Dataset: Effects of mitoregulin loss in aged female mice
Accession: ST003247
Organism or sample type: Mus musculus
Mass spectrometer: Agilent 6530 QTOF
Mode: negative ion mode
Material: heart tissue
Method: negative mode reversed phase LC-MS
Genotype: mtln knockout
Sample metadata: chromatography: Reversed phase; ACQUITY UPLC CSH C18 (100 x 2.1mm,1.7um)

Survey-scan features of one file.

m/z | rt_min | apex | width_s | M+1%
843.7 | 9.13 | 5.3e3 | 9 | 53
677.5 | 9.13 | 1.6e3 | 9 | 51
609.6 | 9.14 | 4.0e5 | 6 | 38
691.5 | 9.14 | 7.2e4 | 8 | 33
626.5 | 9.14 | 9.2e3 | 8 | 41
599.5 | 9.14 | 4.7e3 | 9 | 41
778.6 | 9.14 | 3.9e3 | 8 | 45
126.9 | 9.14 | 3.0e3 | 16 | -
601.5 | 9.14 | 1.9e3 | 8 | 41
870.6 | 9.14 | 7.7e2 | 9 | 50
702.5 | 9.27 | 1.6e3 | 7 | 46
706.5 | 9.29 | 3.9e3 | 6 | 42
624.6 | 9.29 | 3.7e3 | 7 | 42
641.5 | 9.29 | 6.6e2 | 6 | 45
738.5 | 9.31 | 1.6e3 | 5 | 40
656.6 | 9.33 | 1.2e3 | 7 | 50
728.6 | 9.35 | 3.7e3 | 8 | 46
925.7 | 9.38 | 8.6e2 | 8 | 50
857.7 | 9.39 | 8.6e4 | 6 | 45
778.6 | 9.39 | 1.3e4 | 6 | 44
805.6 | 9.40 | 2.9e3 | 7 | -
650.6 | 9.41 | 4.6e3 | 6 | 39
1644.3 | 9.41 | 8.2e2 | 6 | 96
831.7 | 9.42 | 1.5e5 | 7 | 44
732.5 | 9.42 | 1.0e3 | 9 | 41
899.6 | 9.44 | 1.2e3 | 9 | 55
1618.3 | 9.44 | 7.4e2 | 6 | 102
860.6 | 9.46 | 4.3e3 | 9 | 44
730.6 | 9.48 | 1.1e3 | 11 | 44
780.6 | 9.53 | 1.8e3 | 16 | 50
585.3 | 9.54 | 3.1e3 | 9 | 53
754.6 | 9.54 | 2.7e3 | 8 | 48
846.6 | 9.58 | 5.5e2 | 5 | 61
705.5 | 9.59 | 6.1e2 | 6 | -
756.6 | 9.66 | 8.3e2 | 7 | 50
638.6 | 9.72 | 4.4e4 | 6 | 35
655.6 | 9.72 | 4.2e3 | 7 | 41
628.5 | 9.72 | 3.8e3 | 7 | 37
854.7 | 9.72 | 1.3e3 | 6 | 61
630.5 | 9.72 | 1.2e3 | 8 | 45
706.6 | 9.72 | 1.0e3 | 8 | -
720.5 | 9.73 | 3.1e4 | 7 | 36
834.7 | 9.74 | 7.3e2 | 7 | -
828.7 | 9.76 | 2.8e3 | 6 | 53
910.6 | 9.76 | 7.8e2 | 6 | 58
772.5 | 9.79 | 8.2e3 | 6 | 42
680.6 | 9.79 | 1.4e3 | 7 | -
871.7 | 9.79 | 6.3e2 | 8 | 68
707.6 | 9.80 | 1.4e3 | 8 | 55
527.4 | 9.82 | 4.7e4 | 6 | 31
690.6 | 9.82 | 1.8e4 | 6 | 41
682.6 | 9.82 | 1.3e3 | 11 | 34
664.6 | 9.85 | 4.4e4 | 6 | 38
845.7 | 9.85 | 3.4e4 | 7 | 46
913.7 | 9.85 | 8.5e2 | 9 | 60
732.6 | 9.85 | 6.8e2 | 9 | -
681.6 | 9.86 | 2.7e3 | 9 | -
746.5 | 9.89 | 1.1e4 | 11 | 43
862.4 | 9.91 | 5.6e2 | 8 | 58
856.6 | 9.92 | 6.1e2 | 9 | -
820.6 | 10.01 | 5.7e2 | 8 | -
637.6 | 10.02 | 6.8e4 | 6 | 36
627.6 | 10.02 | 2.6e3 | 7 | 40
629.6 | 10.02 | 1.0e3 | 7 | 49
705.6 | 10.02 | 1.0e3 | 9 | 49
719.5 | 10.03 | 4.6e4 | 7 | 36
654.6 | 10.03 | 3.9e3 | 8 | 40
710.6 | 10.08 | 8.0e2 | 8 | 52
792.5 | 10.10 | 1.8e3 | 9 | 38
730.6 | 10.12 | 5.8e2 | 7 | 63
756.6 | 10.14 | 6.7e2 | 10 | 51
734.5 | 10.15 | 1.1e4 | 6 | 38
652.6 | 10.15 | 8.0e3 | 6 | 40
669.6 | 10.15 | 1.3e3 | 11 | -
642.6 | 10.15 | 9.4e2 | 7 | 47
766.5 | 10.17 | 2.5e3 | 9 | 45
842.7 | 10.17 | 1.0e3 | 6 | 53
684.6 | 10.18 | 1.3e3 | 10 | 50
704.6 | 10.23 | 5.8e2 | 5 | -
859.7 | 10.27 | 5.0e4 | 7 | 45
678.6 | 10.27 | 1.9e4 | 6 | 43
695.6 | 10.27 | 1.7e3 | 13 | 55
668.6 | 10.27 | 1.6e3 | 7 | -
670.6 | 10.27 | 6.9e2 | 14 | -
927.7 | 10.28 | 1.1e3 | 9 | 59
746.6 | 10.28 | 6.6e2 | 9 | 62
850.6 | 10.37 | 1.1e4 | 4 | -
760.5 | 10.37 | 8.7e3 | 12 | 43
762.5 | 10.37 | 3.3e3 | 16 | 40
749.6 | 10.37 | 1.8e3 | 4 | 55
792.5 | 10.37 | 1.7e3 | 16 | 25
874.6 | 10.37 | 1.3e3 | 4 | 60
720.5 | 10.37 | 8.8e2 | 6 | -
888.7 | 10.37 | 6.3e2 | 5 | -
691.5 | 10.37 | 5.6e2 | 8 | 59
746.5 | 10.38 | 2.3e3 | 15 | -
772.5 | 10.38 | 1.3e3 | 15 | 48
905.5 | 10.40 | 8.1e2 | 6 | 80
301.2 | 10.41 | 8.8e2 | 6 | -
907.5 | 10.41 | 6.5e2 | 6 | 58
443.2 | 10.42 | 6.1e3 | 6 | 33
347.2 | 10.42 | 1.3e3 | 6 | 28
124.0 | 10.43 | 7.0e2 | 6 | -
457.3 | 10.44 | 1.2e4 | 4 | 29
126.9 | 10.44 | 1.2e4 | 11 | -
377.3 | 10.46 | 2.3e3 | 6 | 24
726.6 | 10.47 | 7.9e2 | 5 | 60
833.4 | 10.48 | 1.5e3 | 9 | 75
692.6 | 10.49 | 4.7e4 | 3 | -
682.6 | 10.49 | 1.2e4 | 5 | -
774.5 | 10.50 | 1.2e5 | 5 | 40
709.6 | 10.50 | 1.5e4 | 4 | 42
698.6 | 10.50 | 8.8e2 | 9 | 46
858.7 | 10.50 | 6.3e2 | 9 | -
683.6 | 10.51 | 1.5e4 | 6 | 54
780.5 | 10.51 | 1.3e3 | 8 | 50
760.6 | 10.51 | 1.1e3 | 6 | 59
764.5 | 10.51 | 6.5e2 | 18 | -
938.6 | 10.51 | 5.6e2 | 9 | -
692.6 | 10.53 | 5.0e4 | 4 | 42
656.6 | 10.53 | 7.0e3 | 7 | 39
658.6 | 10.53 | 2.5e3 | 7 | 43
778.6 | 10.53 | 1.2e3 | 9 | 39
832.6 | 10.53 | 9.8e2 | 9 | 43
1007.7 | 10.53 | 5.5e2 | 8 | 75
878.6 | 10.54 | 1.1e4 | 7 | 51
850.6 | 10.54 | 1.1e4 | 6 | 47
790.5 | 10.54 | 9.7e3 | 15 | 47
854.6 | 10.54 | 2.8e3 | 8 | 42
804.6 | 10.54 | 1.9e3 | 9 | 46
914.7 | 10.54 | 1.6e3 | 6 | 55
788.5 | 10.54 | 1.5e3 | 16 | 52
826.6 | 10.54 | 1.5e3 | 11 | 49
802.6 | 10.54 | 1.5e3 | 9 | 49
830.6 | 10.54 | 1.4e3 | 11 | 80
834.6 | 10.54 | 7.4e2 | 16 | 52
876.6 | 10.54 | 7.3e2 | 9 | 54
856.7 | 10.55 | 5.4e3 | 5 | 62
861.7 | 10.55 | 2.7e3 | 6 | 47
766.5 | 10.55 | 1.7e3 | 16 | -
800.6 | 10.55 | 9.1e2 | 6 | 69
828.6 | 10.55 | 6.9e2 | 7 | 58
748.5 | 10.56 | 1.1e5 | 7 | 37
666.6 | 10.56 | 1.0e5 | 6 | 37
734.6 | 10.57 | 1.8e3 | 8 | 46
873.7 | 10.67 | 1.3e3 | 10 | 57
692.6 | 10.68 | 1.4e4 | 5 | -
777.5 | 10.80 | 9.4e2 | 8 | -
747.5 | 10.86 | 2.7e3 | 6 | -
750.5 | 10.86 | 1.4e3 | 7 | 46
665.6 | 10.86 | 1.0e3 | 6 | -
794.6 | 10.91 | 2.2e3 | 8 | 49
788.5 | 10.91 | 1.9e3 | 7 | 47
706.6 | 10.92 | 6.1e2 | 7 | 62
712.6 | 10.93 | 8.0e2 | 9 | 47
762.5 | 10.96 | 3.9e4 | 8 | 37
680.6 | 10.96 | 2.0e4 | 6 | 41
748.6 | 10.96 | 6.8e2 | 7 | 57
697.6 | 10.98 | 2.3e3 | 8 | 44
670.6 | 10.98 | 1.6e3 | 7 | 50
672.6 | 10.99 | 6.6e2 | 7 | -
750.5 | 11.02 | 8.3e2 | 6 | 43
668.6 | 11.02 | 5.5e2 | 7 | 51
887.7 | 11.08 | 5.5e2 | 6 | -
794.6 | 11.10 | 8.6e2 | 9 | -
785.5 | 11.26 | 9.6e2 | 6 | 51
703.6 | 11.27 | 6.8e2 | 7 | 56
652.6 | 11.28 | 6.9e2 | 6 | -
762.6 | 11.33 | 6.2e2 | 9 | -
776.5 | 11.36 | 5.0e4 | 7 | 39
694.6 | 11.36 | 3.1e4 | 6 | 40
711.6 | 11.36 | 2.4e3 | 7 | 48
684.6 | 11.36 | 2.0e3 | 7 | 47
686.6 | 11.37 | 8.1e2 | 7 | -
843.6 | 11.58 | 1.3e3 | 4 | 48
778.6 | 11.59 | 1.9e3 | 5 | 43
1544.0 | 11.64 | 6.9e3 | 6 | 101
772.0 | 11.64 | 1.4e3 | 7 | 20
771.5 | 11.65 | 1.4e3 | 7 | 57
1565.9 | 11.66 | 5.9e2 | 7 | 88
794.6 | 11.69 | 9.4e2 | 13 | 60
708.6 | 11.72 | 5.7e2 | 8 | 67
779.6 | 11.77 | 5.5e2 | 7 | 55
1445.9 | 11.82 | 1.0e3 | 9 | 85
1469.9 | 11.83 | 1.2e3 | 7 | 81
1517.9 | 11.91 | 1.0e3 | 9 | 97
1496.0 | 11.92 | 4.4e4 | 6 | 95
748.0 | 11.92 | 7.6e3 | 6 | 16
747.5 | 11.92 | 7.2e3 | 6 | 47
731.7 | 11.98 | 1.1e4 | 6 | 51
813.6 | 12.01 | 4.5e3 | 5 | 50
443.2 | 12.03 | 5.6e2 | 28 | -
126.9 | 12.04 | 3.1e3 | 11 | -
1522.0 | 12.04 | 1.5e3 | 7 | 92
1546.0 | 12.05 | 7.6e2 | 9 | 80
804.6 | 12.08 | 1.7e3 | 6 | 44
1421.9 | 12.13 | 2.3e3 | 7 | 89
585.3 | 12.13 | 7.7e2 | 45 | -
1472.0 | 12.14 | 1.4e3 | 14 | 90
1448.0 | 12.21 | 8.2e4 | 6 | 89
